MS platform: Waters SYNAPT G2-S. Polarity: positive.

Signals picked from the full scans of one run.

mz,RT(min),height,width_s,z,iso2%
194.940,0.37,2.6e2,16,-,-
123.055,0.77,3.0e3,12,-,-
161.100,0.77,2.3e3,29,-,-
230.123,0.77,2.3e3,17,-,-
129.067,0.77,2.2e3,24,-,-
332.095,0.77,2.2e3,17,-,-
173.093,0.77,1.8e3,20,-,-
158.094,0.77,1.7e3,20,-,-
111.056,0.77,1.4e3,12,-,-
197.054,0.77,1.4e3,20,-,-
114.092,0.77,1.2e3,24,-,-
246.095,0.77,5.5e2,20,-,-
145.050,0.85,3.7e3,17,-,-
124.076,0.85,2.6e3,17,-,-
255.095,0.85,2.1e3,24,-,-
142.939,0.85,2.1e3,17,-,-
314.085,0.85,1.6e3,24,-,-
219.048,0.85,6.9e2,37,-,-
201.074,0.91,2.2e3,12,-,-
190.119,0.91,2.1e3,17,-,-
128.071,0.91,1.8e3,32,-,-
341.027,0.91,1.0e3,37,-,-
261.988,0.91,7.5e2,33,-,-
180.052,0.99,3.8e3,25,-,-
220.120,0.99,3.5e3,20,-,-
248.149,0.99,3.0e3,15,-,-
224.053,0.99,2.9e3,20,-,-
284.074,0.99,2.9e3,15,-,-
415.965,0.99,2.3e3,20,-,-
230.081,0.99,2.1e3,15,-,-
142.065,0.99,2.0e3,12,-,-
302.085,0.99,1.5e3,20,-,-
172.041,0.99,1.4e3,17,-,-
404.999,0.99,1.3e3,20,-,-
228.085,0.99,1.1e3,28,-,-
159.077,0.99,9.6e2,25,-,-
271.108,0.99,6.3e2,20,-,-
223.938,0.99,5.8e2,28,-,-
184.059,1.04,3.9e3,17,-,-
383.095,1.04,3.9e3,20,-,-
137.061,1.04,2.6e3,20,-,-
261.094,1.04,2.6e3,33,-,-
213.124,1.04,2.2e3,28,-,-
366.041,1.04,2.2e3,20,-,-
154.062,1.04,2.1e3,25,-,-
354.129,1.04,2.0e3,20,-,-
150.056,1.04,1.9e3,28,-,-
369.059,1.04,1.8e3,20,-,-
227.139,1.04,1.7e3,15,-,-
229.033,1.04,1.5e3,25,-,-
197.006,1.04,1.4e3,25,-,-
376.111,1.04,1.4e3,20,-,-
170.043,1.04,1.3e3,15,-,-
230.114,1.04,1.1e3,32,-,-
389.044,1.04,8.4e2,15,-,-
173.962,1.04,6.3e2,35,-,-
156.988,1.04,5.5e2,40,-,-
299.933,1.04,5.4e2,15,-,-
256.094,1.10,3.8e3,20,-,-
204.064,1.10,3.6e3,24,-,-
101.060,1.10,3.1e3,29,-,-
222.074,1.10,3.0e3,20,-,-
240.085,1.10,2.6e3,15,-,-
149.022,1.10,2.4e3,28,-,-
116.108,1.10,2.4e3,12,-,-
185.104,1.10,2.4e3,20,-,-
172.097,1.10,2.1e3,15,-,-
194.081,1.10,2.1e3,15,-,-
190.017,1.10,1.6e3,20,-,-
230.140,1.10,1.5e3,23,-,-
245.064,1.10,1.4e3,15,-,-
329.083,1.10,8.7e2,25,-,-
336.122,1.10,6.1e2,25,-,-
268.971,1.18,3.9e3,16,-,-
230.103,1.18,3.6e3,28,-,-
357.104,1.18,3.4e3,20,-,-
184.097,1.18,2.5e3,25,-,-
310.102,1.18,2.2e3,24,-,-
288.144,1.18,2.1e3,32,-,-
198.075,1.18,2.0e3,16,-,-
308.086,1.18,2.0e3,23,-,-
143.034,1.18,1.9e3,20,-,-
235.080,1.18,1.8e3,23,-,-
152.057,1.18,1.5e3,25,-,-
313.084,1.18,1.4e3,25,-,-
324.059,1.18,1.4e3,20,-,-
176.043,1.18,9.5e2,20,-,-
288.089,1.18,7.4e2,20,-,-
242.078,1.18,6.2e2,20,-,-
157.073,1.24,3.8e3,13,-,-
221.065,1.24,3.1e3,36,-,-
245.161,1.24,3.1e3,16,-,-
199.108,1.24,3.0e3,21,-,-
182.046,1.24,3.0e3,13,-,-
224.067,1.24,2.8e3,16,-,-
243.043,1.24,2.0e3,16,-,-
300.051,1.24,1.8e3,16,-,-
263.076,1.24,1.7e3,21,-,-
271.041,1.24,1.7e3,16,-,-
366.177,1.24,1.6e3,20,-,-
281.074,1.24,1.5e3,20,-,-
164.108,1.24,1.3e3,28,-,-
199.083,1.24,1.2e3,32,-,-
242.064,1.24,1.2e3,20,-,-
339.094,1.24,1.1e3,23,-,-
363.029,1.24,9.2e2,33,-,-
406.169,1.24,9.1e2,16,-,-
301.055,1.24,6.2e2,25,-,-
149.072,1.24,5.3e2,16,-,-
345.078,1.24,4.7e2,28,-,-
136.050,1.24,4.5e2,20,-,-
104.071,1.32,3.1e3,16,-,-
267.078,1.32,2.5e3,20,-,-
231.135,1.32,1.0e3,16,-,-
164.931,1.32,7.8e2,21,-,-
309.083,1.32,5.8e2,45,-,-
359.037,1.38,2.9e3,16,-,-
199.059,1.38,2.4e3,33,-,-
151.062,1.38,2.4e3,16,-,-
234.086,1.38,2.0e3,20,-,-
406.095,1.38,1.5e3,23,-,-
185.093,1.38,1.5e3,16,-,-
234.965,1.38,9.1e2,15,-,-
144.993,1.38,5.7e2,15,-,-
251.137,1.45,3.3e3,15,-,-
201.074,1.45,3.2e3,20,-,-
186.056,1.45,3.0e3,15,-,-
140.082,1.45,3.0e3,16,-,-
139.003,1.45,2.7e3,20,-,-
205.053,1.45,2.1e3,23,-,-
159.065,1.45,2.1e3,12,-,-
230.048,1.45,1.6e3,60,-,-
333.055,1.45,9.8e2,25,-,-
148.040,1.51,3.3e3,16,-,-
244.061,1.51,2.9e3,16,-,-
243.074,1.51,2.1e3,16,-,-
429.098,1.51,2.1e3,20,-,-
423.089,1.51,2.1e3,12,-,-
288.123,1.51,2.0e3,28,-,-
158.081,1.51,1.6e3,28,-,-
212.103,1.51,1.5e3,20,-,-
137.988,1.51,7.9e2,32,-,-
279.094,1.57,2.8e3,20,-,-
113.965,1.57,1.3e3,28,-,-
227.053,1.57,1.0e3,12,-,-
221.128,1.57,6.7e2,20,-,-
229.068,1.65,3.3e3,29,-,-
180.102,1.65,3.0e3,41,-,-
200.128,1.65,1.7e3,24,-,-
178.123,1.71,2.4e3,21,-,-
292.085,1.71,2.3e3,17,-,-
357.078,1.71,1.9e3,17,-,-
195.113,1.79,3.9e3,29,-,-
198.075,1.79,3.7e3,12,-,-
124.076,1.79,3.2e3,22,-,-
150.056,1.79,3.0e3,33,-,-
224.092,1.79,2.9e3,33,-,-
169.098,1.79,2.9e3,25,-,-
241.068,1.79,2.9e3,22,-,-
182.118,1.79,1.4e3,32,-,-
369.081,1.85,3.7e3,41,-,-
307.165,1.85,3.3e3,29,-,-
283.076,1.85,2.9e3,21,-,-
234.077,1.85,2.2e3,46,-,-
426.144,1.85,2.2e3,75,-,-
178.087,1.85,2.1e3,33,-,-
240.087,1.85,2.1e3,36,-,-
159.030,1.85,2.1e3,17,-,-
286.073,1.85,2.1e3,37,-,-
162.023,1.85,1.4e3,32,-,-
291.133,1.85,1.3e3,42,-,-
238.107,1.93,3.7e3,29,-,-
215.090,1.93,3.5e3,29,-,-
100.076,1.93,3.5e3,21,-,-
172.097,1.93,3.5e3,26,-,-
155.070,1.93,2.7e3,24,-,-
413.106,1.93,2.5e3,29,-,-
299.110,1.93,2.4e3,29,-,-
222.113,1.93,2.2e3,21,-,-
274.092,1.93,2.0e3,26,-,-
125.060,1.99,3.9e3,24,-,-
194.081,1.99,3.8e3,21,-,-
164.071,1.99,3.6e3,33,-,-
128.071,1.99,3.5e3,26,-,-
163.040,1.99,3.0e3,16,-,-
145.064,1.99,2.5e3,29,-,-
297.092,1.99,2.5e3,29,-,-
181.048,1.99,2.3e3,26,-,-
453.100,1.99,2.3e3,41,-,-
187.109,1.99,2.1e3,46,-,-
210.076,1.99,1.9e3,29,-,-
218.082,1.99,1.8e3,42,-,-
223.058,1.99,1.7e3,51,-,-
227.139,1.99,1.7e3,34,-,-
232.096,1.99,1.6e3,34,-,-
302.104,1.99,1.5e3,38,-,-
326.089,1.99,1.4e3,29,-,-
439.122,2.05,3.8e3,21,-,-
273.094,2.05,3.5e3,29,-,-
210.113,2.05,3.4e3,29,-,-
